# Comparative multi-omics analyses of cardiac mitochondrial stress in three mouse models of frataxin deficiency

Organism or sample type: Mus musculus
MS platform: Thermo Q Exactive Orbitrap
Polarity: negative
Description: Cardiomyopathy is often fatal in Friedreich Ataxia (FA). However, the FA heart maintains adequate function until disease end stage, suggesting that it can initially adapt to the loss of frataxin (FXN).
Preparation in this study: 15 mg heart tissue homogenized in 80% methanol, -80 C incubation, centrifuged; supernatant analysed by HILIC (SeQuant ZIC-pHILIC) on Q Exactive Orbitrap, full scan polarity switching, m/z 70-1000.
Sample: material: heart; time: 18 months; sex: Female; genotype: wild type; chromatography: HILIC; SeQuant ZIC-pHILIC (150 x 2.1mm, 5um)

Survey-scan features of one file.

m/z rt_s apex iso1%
88.004 28 1.0e6 -
122.025 41 4.0e5 -
122.025 48 3.9e5 -
122.025 53 4.2e5 -
151.015 54 2.5e6 -
117.019 54 1.9e6 -
88.004 54 9.7e5 -
88.004 62 1.0e6 -
122.025 63 3.8e5 -
89.024 66 1.7e6 -
122.025 70 4.1e5 -
117.019 88 1.7e6 -
89.024 88 1.6e6 -
88.004 88 9.8e5 -
426.967 115 8.6e5 10
434.266 115 2.3e5 21
265.148 116 2.1e7 13
397.086 116 3.9e5 15
541.359 116 2.8e5 30
483.317 119 5.1e5 31
279.127 120 2.2e5 12
425.275 121 3.9e5 23
249.153 122 2.9e5 13
88.004 125 1.0e6 -
305.179 125 8.5e5 16
168.989 127 4.5e6 3
212.979 127 2.1e6 4
239.129 127 2.5e5 14
199.170 134 2.9e6 13
289.184 137 2.7e5 16
213.149 141 4.1e5 14
112.052 142 1.5e6 -
171.139 144 1.2e6 10
320.042 146 2.8e5 -
157.123 151 1.7e6 10
88.004 153 1.0e6 -
114.936 153 2.0e5 -
187.134 154 3.7e5 10
146.966 157 8.0e5 -
201.113 159 3.2e5 13
114.936 159 2.1e5 -
143.108 163 1.3e6 8
122.025 163 3.3e5 -
89.024 164 1.4e6 -
187.007 164 7.3e5 9
239.032 168 2.3e5 -
138.020 169 8.6e5 6
153.019 169 3.6e5 -
122.025 172 3.3e5 -
114.936 172 1.9e5 -
129.092 177 5.3e5 -
242.176 177 4.3e5 -
159.102 178 9.9e5 9
185.028 178 1.9e5 -
122.025 185 3.1e5 -
336.037 200 2.5e5 15
122.025 205 3.1e5 -
277.059 220 2.5e5 -
241.083 221 2.6e5 -
188.986 234 1.9e5 -
117.019 243 1.3e6 -
89.024 243 1.3e6 -
112.052 244 1.2e6 -
122.025 247 3.1e5 -
119.947 251 2.5e5 -
131.071 253 3.1e5 8
122.025 255 2.9e5 -
135.045 255 2.4e5 10
114.936 260 3.6e5 -
114.936 271 1.0e6 2
123.902 271 4.3e5 -
204.030 271 4.2e5 12
179.035 278 4.8e5 -
227.067 278 3.1e5 -
117.019 279 1.2e6 -
112.052 279 1.1e6 -
263.044 279 3.7e5 -
122.025 279 2.9e5 -
111.020 286 1.8e6 7
162.077 288 1.2e6 7
233.103 297 3.9e5 10
206.085 301 6.1e6 8
131.071 302 2.8e5 7
88.004 311 9.5e5 -
141.017 316 2.3e6 -
124.991 318 7.0e5 -
129.019 318 5.5e5 -
117.056 318 5.0e5 -
305.067 318 4.2e5 12
326.090 320 2.7e5 -
178.051 322 4.6e5 11
135.044 322 3.3e5 -
348.092 322 2.3e5 14
326.110 323 3.5e7 13
134.047 323 1.8e7 5
302.066 323 1.3e7 11
266.089 323 7.5e6 11
312.095 323 5.6e6 12
329.085 323 3.9e6 10
533.186 323 7.3e5 24
124.991 323 6.8e5 -
141.017 324 2.5e6 -
117.056 324 6.5e5 6
116.972 329 2.1e5 -
135.971 330 4.3e5 -
124.007 334 2.2e5 -
146.046 334 1.9e5 -
112.052 346 2.1e6 -
146.966 349 5.2e5 -
117.019 364 1.3e6 -
88.004 364 1.0e6 -
243.062 366 6.1e6 10
279.039 366 3.4e6 10
306.058 366 2.3e6 10
303.083 366 1.1e6 12
289.068 366 2.9e5 13
325.065 366 2.4e5 12
110.025 369 4.0e5 -
302.045 371 2.1e5 12
212.002 372 2.3e5 9
287.161 373 7.7e5 14
112.052 374 1.0e6 -
151.061 374 4.7e5 6
117.019 381 1.4e6 -
146.908 381 3.5e5 -
135.031 383 5.8e6 5
220.009 383 2.5e5 -
293.052 384 2.0e5 11
157.901 386 8.5e5 -
217.034 387 2.5e5 -
89.024 391 1.5e6 -
134.895 393 7.6e5 -
208.986 393 4.6e5 -
136.891 393 2.5e5 -
299.006 397 1.9e5 -
117.056 398 2.7e5 -
253.093 402 5.7e5 11
103.040 406 1.3e6 4
146.966 406 5.7e5 -
164.072 407 6.3e6 10
254.015 407 2.1e5 -
88.004 408 9.6e5 -
114.020 415 4.2e5 -
117.019 420 1.3e6 -
158.118 420 7.6e5 9
202.108 420 4.2e5 10
262.129 420 2.7e5 13
130.087 421 1.3e7 0
131.091 421 8.6e5 3
180.033 423 3.2e5 -
132.012 423 2.8e5 -
184.098 423 2.7e5 -
155.002 423 2.3e5 -
437.214 433 1.0e6 22
254.080 433 3.5e5 10
218.103 434 1.1e7 10
267.073 434 9.0e6 11
535.154 434 3.4e5 26
486.184 434 2.6e5 22
303.050 434 2.4e5 12
349.076 434 2.3e5 14
309.112 435 8.7e5 12
281.099 435 6.7e5 11
330.069 435 1.9e5 11
410.130 437 2.0e5 15
392.120 438 2.2e5 18
302.065 438 1.9e5 -
306.156 442 2.4e5 14
82.954 443 3.6e5 -
274.981 448 2.6e5 8
233.030 450 3.7e5 10
89.024 452 1.5e6 -
166.018 452 9.9e5 6
299.006 454 1.9e5 -
103.040 457 6.2e6 -
181.050 461 2.9e5 10
124.007 461 2.4e5 -
103.040 463 1.3e7 5
142.998 463 3.2e5 -
196.028 463 2.3e5 -
203.083 464 1.4e6 13
242.078 464 8.2e5 10
208.986 464 5.0e5 8
226.996 466 2.4e6 7
223.082 466 2.1e6 10
89.024 466 1.7e6 -
226.012 466 3.6e5 -
199.038 466 3.3e5 7
163.061 466 2.8e5 7
285.094 466 2.4e5 -
129.019 467 8.9e5 -
258.075 467 2.7e5 9
209.067 467 2.2e5 8
222.098 467 2.2e5 -
178.018 468 1.8e6 6
148.044 469 2.5e6 6
147.030 469 4.4e5 -
112.052 471 8.3e5 -
160.061 472 2.1e5 -
89.024 473 7.0e6 -
